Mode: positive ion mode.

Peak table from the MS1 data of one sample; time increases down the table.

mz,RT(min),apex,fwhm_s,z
628.213,16.28,8.3e1,4,-
535.496,16.28,4.6e1,6,-
427.301,16.28,3.0e1,4,-
102.086,16.28,2.1e1,3,-
602.568,16.29,9.6e1,4,-
619.587,16.29,8.7e1,3,-
631.582,16.29,6.6e1,8,-
506.471,16.29,5.1e1,5,-
705.710,16.29,4.7e1,10,-
143.967,16.29,4.4e1,5,-
559.492,16.29,3.7e1,4,-
144.986,16.30,9.0e1,5,-
546.495,16.30,6.7e1,3,-
579.563,16.30,1.0e2,6,-
605.580,16.30,8.3e1,5,-
563.535,16.30,7.5e1,11,-
146.986,16.30,4.7e1,10,-
140.997,16.30,4.1e1,3,-
719.727,16.30,2.9e1,5,-
111.522,16.30,2.5e1,5,-
660.653,16.31,1.1e2,14,-
524.522,16.31,9.9e1,4,-
633.613,16.31,8.4e1,5,-
688.686,16.31,7.8e1,6,-
492.461,16.31,3.5e1,11,-
642.600,16.32,7.8e1,3,-
508.496,16.32,7.5e1,7,-
112.020,16.32,7.4e1,3,-
569.589,16.32,6.8e1,4,-
561.512,16.32,5.7e1,13,-
586.540,16.32,5.4e1,9,-
115.088,16.33,2.5e1,5,-
595.597,16.34,8.8e1,9,-
102.088,16.34,2.6e1,7,-
610.621,16.35,1.1e2,4,-
581.588,16.35,1.0e2,13,-
338.352,16.35,5.1e1,5,-
535.504,16.35,4.5e1,4,-
503.453,16.35,2.1e1,5,-
560.516,16.35,7.1e1,5,-
583.599,16.35,6.5e1,7,-
573.515,16.35,4.4e1,9,-
607.607,16.36,1.0e2,9,-
512.522,16.36,6.9e1,10,-
601.540,16.36,4.9e1,4,-
507.485,16.36,3.9e1,7,-
523.489,16.36,3.8e1,6,-
505.472,16.36,2.0e1,2,-
111.518,16.36,1.9e1,6,-
563.545,16.37,6.9e1,5,-
556.567,16.37,5.7e1,4,-
731.713,16.37,3.8e1,5,-
362.928,16.37,3.4e1,5,-
478.439,16.37,2.1e1,4,-
526.536,16.38,9.0e1,22,-
706.722,16.38,5.9e1,6,-
671.620,16.38,5.1e1,3,-
702.868,16.38,2.3e1,4,-
660.640,16.39,1.1e2,6,-
144.989,16.39,9.6e1,7,-
112.018,16.39,7.2e1,9,-
534.511,16.40,8.1e1,6,-
617.572,16.40,7.8e1,7,-
496.490,16.40,6.2e1,4,-
549.517,16.40,5.4e1,13,-
665.700,16.40,4.8e1,4,-
709.688,16.40,4.3e1,3,-
548.521,16.41,1.0e2,10,-
510.495,16.41,9.0e1,4,-
565.547,16.41,8.3e1,5,-
744.717,16.41,3.5e1,5,-
100.506,16.41,2.3e1,3,-
540.550,16.41,1.1e2,5,-
609.619,16.41,8.3e1,4,-
629.576,16.41,5.6e1,8,-
558.507,16.41,4.6e1,4,-
105.956,16.41,1.9e1,8,-
652.667,16.42,9.5e1,10,-
551.532,16.42,7.0e1,7,-
336.332,16.42,3.8e1,4,-
129.989,16.42,3.2e1,11,-
679.682,16.43,5.4e1,5,-
466.439,16.43,2.8e1,4,-
794.571,16.43,2.3e1,3,-
469.916,16.43,2.2e1,2,-
579.564,16.44,9.4e1,8,-
642.604,16.44,7.5e1,9,-
711.653,16.44,2.7e1,5,-
468.457,16.44,2.4e1,4,-
593.582,16.45,1.0e2,15,-
170.107,16.45,1.9e1,4,-
537.916,16.45,1.7e1,6,-
621.616,16.46,1.1e2,10,-
144.988,16.46,9.4e1,18,-
574.537,16.46,8.2e1,5,-
682.644,16.46,5.6e1,5,-
538.531,16.46,1.2e2,5,-
524.521,16.46,1.0e2,18,-
619.590,16.46,8.8e1,6,-
537.530,16.46,6.0e1,3,-
